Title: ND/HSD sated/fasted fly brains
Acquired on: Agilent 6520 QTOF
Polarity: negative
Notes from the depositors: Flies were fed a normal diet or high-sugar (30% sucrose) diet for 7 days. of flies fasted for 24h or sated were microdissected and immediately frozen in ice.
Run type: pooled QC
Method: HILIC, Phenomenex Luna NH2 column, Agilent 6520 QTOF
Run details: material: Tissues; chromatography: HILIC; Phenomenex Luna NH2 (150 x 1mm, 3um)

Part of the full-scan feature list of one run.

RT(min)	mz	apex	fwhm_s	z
13.53	162.962	6.7e2	32	-
13.55	416.842	1.0e3	17	-
13.55	176.928	1.0e3	97	-
13.56	310.931	1.4e3	18	-
13.56	233.043	7.7e2	10	-
13.58	350.867	1.2e3	59	-
13.58	174.955	8.7e2	15	-
13.61	156.953	1.8e3	52	-
13.61	280.971	1.0e3	22	-
13.63	254.960	2.1e3	27	-
13.63	254.906	7.5e2	8	-
13.65	310.878	1.3e3	10	-
13.65	304.937	6.6e2	21	-
13.66	138.944	1.1e3	23	-
13.68	286.910	1.6e3	134	-
13.68	292.902	7.0e2	24	-
13.71	98.952	1.4e3	129	-
13.71	230.923	1.1e3	79	-
13.71	238.899	6.8e2	24	-
13.73	171.103	7.8e2	24	-
13.75	352.861	1.3e3	24	-
13.75	434.856	8.0e2	11	-
13.75	968.003	7.9e2	42	-
13.75	220.944	7.8e2	23	-
13.78	180.938	7.1e2	13	-
13.80	136.937	1.5e3	57	-
13.80	416.840	8.1e2	7	-
13.81	270.937	1.6e3	28	-
13.81	164.970	1.0e3	17	-
13.81	358.944	7.7e2	16	-
13.83	344.957	6.9e2	14	-
13.85	122.968	2.1e3	105	-
13.86	199.168	6.8e2	38	-
13.88	247.040	1.1e3	10	-
13.88	124.962	9.2e2	16	-
13.88	336.903	8.1e2	16	-
13.88	235.181	7.1e2	69	-
13.88	262.871	6.7e2	12	-
13.90	195.085	1.5e3	9	-
13.91	244.906	1.2e3	77	-
13.91	262.949	1.0e3	30	-
13.91	292.897	7.9e2	15	-
13.91	214.934	7.4e2	14	-
13.93	254.958	2.4e3	63	-
13.93	177.985	6.9e2	5	-
13.93	302.145	6.9e2	24	-
13.96	288.900	7.8e2	22	-
14.00	195.087	1.6e3	10	-
14.00	984.000	7.4e2	47	-
14.01	227.203	6.6e2	13	-
14.03	352.865	9.5e2	11	-
14.05	180.940	8.2e2	9	-
14.06	1000.924	1.5e3	66	-
14.08	285.101	9.4e2	45	-
14.10	255.108	1.3e3	24	-
14.13	283.264	1.3e3	118	-
14.15	993.002	7.7e2	18	-
14.16	994.010	8.0e2	20	2
14.18	255.106	1.3e3	18	-
14.18	178.059	8.2e2	38	-
14.20	238.900	8.6e2	43	-
14.20	115.075	6.8e2	20	-
14.20	227.201	6.7e2	10	-
14.21	247.041	1.3e3	16	-
14.21	174.106	1.1e3	15	-
14.21	193.054	1.0e3	34	-
14.21	993.503	7.9e2	17	1
14.21	262.954	7.3e2	10	-
14.21	164.968	7.2e2	12	-
14.25	1000.937	1.7e3	20	-
14.25	989.978	1.7e3	13	2
14.25	156.952	1.5e3	61	-
14.25	156.989	1.1e3	44	-
14.25	157.086	9.7e2	36	-
14.25	216.922	7.0e2	16	-
14.26	270.931	1.1e3	18	-
14.26	171.100	6.8e2	19	-
14.31	227.205	6.8e2	7	-
14.31	977.981	6.8e2	11	2
14.33	174.105	9.6e2	37	-
14.33	234.925	7.5e2	11	-
14.36	131.082	2.2e3	83	-
14.38	223.017	7.8e2	9	-
14.38	151.028	7.6e2	4	-
14.40	195.083	2.0e3	6	-
14.40	975.963	1.6e3	15	2
14.40	310.890	1.2e3	23	-
14.40	171.137	9.0e2	41	-
14.41	986.972	9.5e2	13	1
14.41	325.016	6.7e2	5	-
14.45	134.973	1.2e3	70	-
14.45	143.107	9.7e2	43	-
14.45	292.901	9.1e2	8	-
14.45	352.862	8.8e2	30	-
14.45	233.922	7.9e2	9	-
14.46	204.966	8.1e2	25	-
14.48	276.945	8.6e2	10	-
14.48	208.071	7.5e2	63	-
14.50	246.981	9.5e2	16	-
14.50	178.057	8.6e2	8	-
14.51	1002.922	1.5e3	336	1
14.51	983.989	7.2e2	38	-
14.51	192.956	6.6e2	40	-
14.53	233.048	8.5e2	20	-
14.53	234.922	7.5e2	26	-
14.55	158.950	7.4e2	21	-
14.55	227.201	7.4e2	37	-
14.55	325.019	6.6e2	24	-
14.56	247.043	1.5e3	45	-
14.56	156.985	8.5e2	8	-
14.56	220.890	7.4e2	9	-
14.56	270.935	7.1e2	8	-
14.60	950.955	1.4e3	11	2
14.60	255.107	1.0e3	13	-
14.60	151.028	7.0e2	9	-
14.61	174.108	7.1e2	9	-
14.65	157.087	9.1e2	23	-
14.66	178.058	8.1e2	13	-
14.68	178.061	8.3e2	14	-
14.70	204.913	2.1e3	141	-
14.71	195.051	2.2e3	22	-
14.73	195.083	1.8e3	13	-
14.73	292.899	1.4e3	8	-
14.75	249.033	8.6e2	23	-
14.76	254.962	1.6e3	6	-
14.76	310.891	1.0e3	26	-
14.78	214.932	8.4e2	8	-
14.78	171.139	7.3e2	8	-
14.81	174.108	7.8e2	7	-
14.83	254.907	7.4e2	9	-
14.91	352.865	7.4e2	8	-
14.91	258.924	7.3e2	8	-
14.93	204.912	1.7e3	13	-
14.93	285.100	7.2e2	9	-
14.95	967.999	8.4e2	76	-
14.95	233.046	7.7e2	16	-
14.95	285.097	7.0e2	15	-
14.95	192.953	6.9e2	14	-
14.95	199.167	6.8e2	8	-
15.05	233.924	1.2e3	28	-
15.05	325.020	6.7e2	12	-
15.08	254.959	1.6e3	24	-
15.08	195.083	1.5e3	9	-
15.08	258.922	6.7e2	5	-
15.11	155.946	1.2e3	75	-
15.11	140.937	8.4e2	36	-
15.13	283.262	8.5e2	13	-
15.15	156.949	1.3e3	63	-
15.16	285.095	7.5e2	7	-
15.18	227.201	7.0e2	13	-
15.20	292.893	1.8e3	86	-
15.21	211.061	7.4e2	27	-
15.23	193.051	1.1e3	12	-
15.28	208.934	9.7e2	58	-
15.28	285.100	8.5e2	21	-
15.31	171.137	8.9e2	34	-
15.31	253.020	7.9e2	8	-
15.33	156.988	1.1e3	53	-
15.33	234.923	8.8e2	31	-
15.33	199.170	7.1e2	39	-
15.33	121.027	7.0e2	9	-
15.35	195.080	1.2e3	12	-
15.35	270.929	9.1e2	9	-
15.35	354.850	8.3e2	16	-
15.36	288.909	9.7e2	13	-
15.38	254.958	1.3e3	13	-
15.38	247.046	1.3e3	27	-
15.43	188.902	6.7e2	7	-
15.46	234.921	9.4e2	21	-
15.46	270.933	8.0e2	11	-
15.46	238.899	6.6e2	11	-
15.48	270.877	1.1e3	10	-
15.48	214.926	8.2e2	10	-
15.48	352.858	8.1e2	32	-
15.50	997.013	6.7e2	7	-
15.55	270.882	1.2e3	16	-
15.55	270.929	8.1e2	6	-
15.56	196.907	7.2e2	8	-
15.56	230.910	6.9e2	7	-
15.58	211.060	9.6e2	33	-
15.58	1030.012	9.4e2	40	-
15.60	233.046	9.2e2	18	-
15.60	157.088	8.5e2	11	-
15.60	249.027	8.4e2	8	-
15.60	258.921	7.0e2	53	-
15.63	285.100	8.3e2	12	-
15.63	157.086	8.2e2	39	-
15.63	984.001	7.4e2	47	-
15.65	171.102	6.7e2	50	-
15.65	150.944	6.6e2	27	-
15.68	192.902	1.1e3	61	-
15.68	247.044	1.1e3	11	-
15.68	236.863	8.7e2	6	-
15.70	210.916	1.9e3	58	-
15.70	270.935	8.5e2	8	-
15.73	230.913	6.8e2	7	-
15.75	270.878	1.1e3	24	-
15.75	192.955	9.2e2	46	-
15.75	249.022	7.4e2	5	-
15.75	248.869	7.2e2	10	-
